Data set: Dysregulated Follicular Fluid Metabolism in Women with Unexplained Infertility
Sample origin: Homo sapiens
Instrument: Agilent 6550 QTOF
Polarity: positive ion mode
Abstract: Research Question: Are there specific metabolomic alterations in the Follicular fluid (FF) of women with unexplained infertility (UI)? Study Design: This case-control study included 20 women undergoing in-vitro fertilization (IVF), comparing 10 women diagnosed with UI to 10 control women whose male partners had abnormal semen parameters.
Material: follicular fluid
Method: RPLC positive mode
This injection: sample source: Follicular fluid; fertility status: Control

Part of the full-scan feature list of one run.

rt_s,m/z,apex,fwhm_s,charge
1306,140.9869,5.0e2,19,-
1306,138.9610,4.6e2,30,-
1306,211.1291,3.8e2,28,-
1306,169.0135,3.6e2,11,-
1306,304.9058,2.9e2,12,-
1307,175.1134,6.0e2,21,-
1307,259.1105,4.1e2,58,-
1307,205.0636,3.8e2,20,-
1307,234.0753,3.6e2,36,-
1307,422.6748,3.2e2,24,-
1310,133.9691,1.1e3,50,-
1310,157.9715,5.6e2,62,-
1310,237.0657,5.5e2,33,-
1310,268.0992,5.3e2,39,-
1310,256.9688,5.0e2,66,-
1310,281.0889,5.0e2,66,-
1310,154.0840,4.2e2,57,-
1310,197.1505,3.9e2,24,-
1310,177.1243,3.6e2,36,-
1310,167.1399,3.2e2,13,-
1311,144.9931,9.4e2,23,-
1311,259.0517,6.6e2,25,-
1311,250.9810,6.5e2,103,-
1311,189.0675,5.0e2,19,-
1311,362.6956,3.8e2,70,-
1311,169.1201,3.2e2,19,-
1314,192.0146,1.3e3,11,-
1314,114.0525,8.0e2,14,-
1314,203.0473,6.6e2,71,-
1314,174.0723,6.2e2,11,-
1314,199.0459,4.4e2,23,-
1314,229.0080,3.8e2,39,-
1314,300.9613,3.2e2,21,-
1314,182.0763,2.9e2,14,-
1317,189.0294,1.3e3,36,-
1317,192.0122,1.2e3,63,-
1317,173.0103,7.2e2,24,-
1317,171.0564,6.4e2,37,-
1317,149.9409,5.2e2,100,-
1317,133.0619,3.7e2,15,-
1317,198.1197,3.6e2,24,-
1317,521.5054,3.2e2,21,-
1317,110.0343,2.9e2,12,-
1319,126.0548,7.7e2,24,-
1319,259.0797,5.2e2,40,-
1319,255.1042,4.0e2,14,-
1319,241.9525,3.9e2,20,-
1320,157.0499,8.4e2,113,-
1320,136.0378,7.6e2,17,-
1320,227.0744,5.9e2,52,-
1320,478.6119,4.1e2,61,-
1320,148.0726,3.7e2,17,-
1321,143.0378,1.1e3,66,-
1321,153.0659,7.5e2,24,-
1321,155.0677,6.1e2,63,-
1321,345.0197,5.7e2,13,-
1321,111.0081,5.0e2,66,-
1321,227.0122,4.2e2,36,-
1322,149.9973,4.0e2,44,-
1322,131.0482,3.8e2,26,-
1322,253.1033,3.3e2,12,-
1322,328.9540,3.1e2,10,-
1322,158.1146,2.9e2,19,-
1322,122.0233,2.9e2,15,-
1326,189.0174,1.0e3,36,-
1326,146.0784,7.6e2,12,-
1326,101.0585,6.1e2,32,-
1326,182.0598,4.1e2,38,-
1326,236.0729,3.5e2,17,-
1326,225.1068,3.4e2,20,-
1326,135.0111,3.2e2,31,-
1329,145.0993,6.5e2,37,-
1329,243.1032,4.6e2,24,-
1329,250.0558,4.1e2,37,-
1329,102.9458,3.3e2,12,-
1329,208.1299,3.2e2,19,-
1330,129.0692,5.2e2,31,-
1330,183.9109,4.7e2,80,-
1330,172.9533,4.3e2,64,-
1330,128.9607,2.7e2,9,-
1331,141.0897,7.3e2,21,-
1331,258.9648,3.4e2,12,-
1331,476.6140,3.4e2,18,-
1331,434.8520,3.3e2,21,-
1332,131.9832,5.2e2,19,-
1332,219.0954,4.8e2,36,-
1332,143.9564,4.7e2,44,-
1332,256.8167,4.4e2,30,-
1332,235.1278,4.1e2,37,-
1332,223.0875,3.9e2,16,-
1332,128.1051,3.4e2,21,-
1332,163.1070,3.2e2,15,-
1334,100.0507,7.7e2,32,-
1334,181.0809,7.3e2,14,-
1334,103.0366,4.6e2,14,-
1334,193.0484,4.5e2,9,-
1334,132.0636,4.2e2,31,-
1334,172.0928,3.2e2,46,-
1334,243.0799,3.2e2,12,-
1338,192.0275,8.7e2,28,-
1338,189.0648,5.0e2,25,-
1338,334.0176,4.7e2,31,-
1338,300.9598,4.3e2,54,-
1338,370.7110,3.5e2,44,-
1338,313.2114,3.3e2,23,-
1338,255.2280,3.0e2,14,-
1341,120.1002,6.0e2,19,-
1341,215.0154,4.3e2,36,-
1341,148.0012,3.9e2,18,-
1341,147.9801,3.2e2,30,-
1341,258.9255,3.1e2,13,-
1342,114.0531,8.1e2,36,-
1342,101.0181,7.8e2,36,-
1342,115.9564,6.0e2,60,-
1342,203.0427,4.8e2,12,-
1342,181.9841,3.6e2,14,-
1342,190.1223,3.4e2,5,-
1343,201.0699,1.0e3,40,-
1343,256.0466,5.1e2,21,-
1343,216.0615,4.8e2,25,-
1343,149.1299,4.3e2,14,-
1343,182.0752,3.6e2,9,-
1343,204.0626,3.5e2,24,-
1343,304.9043,3.5e2,25,-
1343,109.5384,3.1e2,21,-
1343,538.5674,3.0e2,20,-
1343,334.9068,2.8e2,18,-
1344,245.0982,7.5e2,19,-
1344,165.0609,7.2e2,18,-
1344,173.0109,6.5e2,12,-
1344,301.9627,4.2e2,39,-
1344,188.0874,3.8e2,19,-
1344,179.1393,2.6e2,18,-
1346,120.0489,1.0e3,63,-
1346,164.0476,5.2e2,22,-
1346,235.0920,4.3e2,11,-
1346,196.0624,4.0e2,29,-
1346,292.9433,2.9e2,23,-
1350,230.0970,3.6e2,41,-
1350,128.1410,2.9e2,19,-
1352,157.0503,8.3e2,32,-
1352,160.0925,4.7e2,17,-
1352,255.1554,4.1e2,20,-
1352,241.9525,4.0e2,34,-
1352,170.9909,3.8e2,13,-
1353,141.0371,1.0e3,47,-
1353,159.0635,7.2e2,44,-
1353,143.0778,5.8e2,33,-
1353,277.9719,5.1e2,38,-
1353,357.0558,4.3e2,74,-
1353,194.8383,4.2e2,80,-
1353,119.8930,3.1e2,14,-
1354,107.0833,9.2e2,31,-
1354,161.0932,5.4e2,31,-
1354,134.0785,5.2e2,17,-
1354,197.1143,4.5e2,19,-
1354,223.1279,4.2e2,35,-
1354,235.1285,3.7e2,33,-
1357,134.0587,6.2e2,136,-
1357,131.9801,5.8e2,31,-
1357,255.1020,4.5e2,21,-
1357,352.9548,4.0e2,13,-
1357,270.9134,3.6e2,17,-
1360,189.0175,9.5e2,32,-
1360,161.0103,6.5e2,67,-
1360,128.5562,4.6e2,32,-
1360,131.9953,3.9e2,27,-
1360,312.7698,3.7e2,52,-
1360,320.8940,3.4e2,31,-
1360,334.9437,3.0e2,19,-
1363,168.0631,6.0e2,22,-
1363,340.3514,3.5e2,16,-
1363,426.6724,3.2e2,12,-
1366,345.0208,4.1e2,27,-
1366,248.9800,3.8e2,31,-
1366,205.0820,3.5e2,16,-
1366,177.1239,3.5e2,25,-
1367,147.0496,1.3e3,10,-
1367,101.0584,4.7e2,10,-
1367,103.0525,3.5e2,42,-
1367,257.2630,3.1e2,42,-
1367,156.0104,3.0e2,20,-
1370,284.9304,5.2e2,102,-
1373,129.5512,3.2e2,32,-
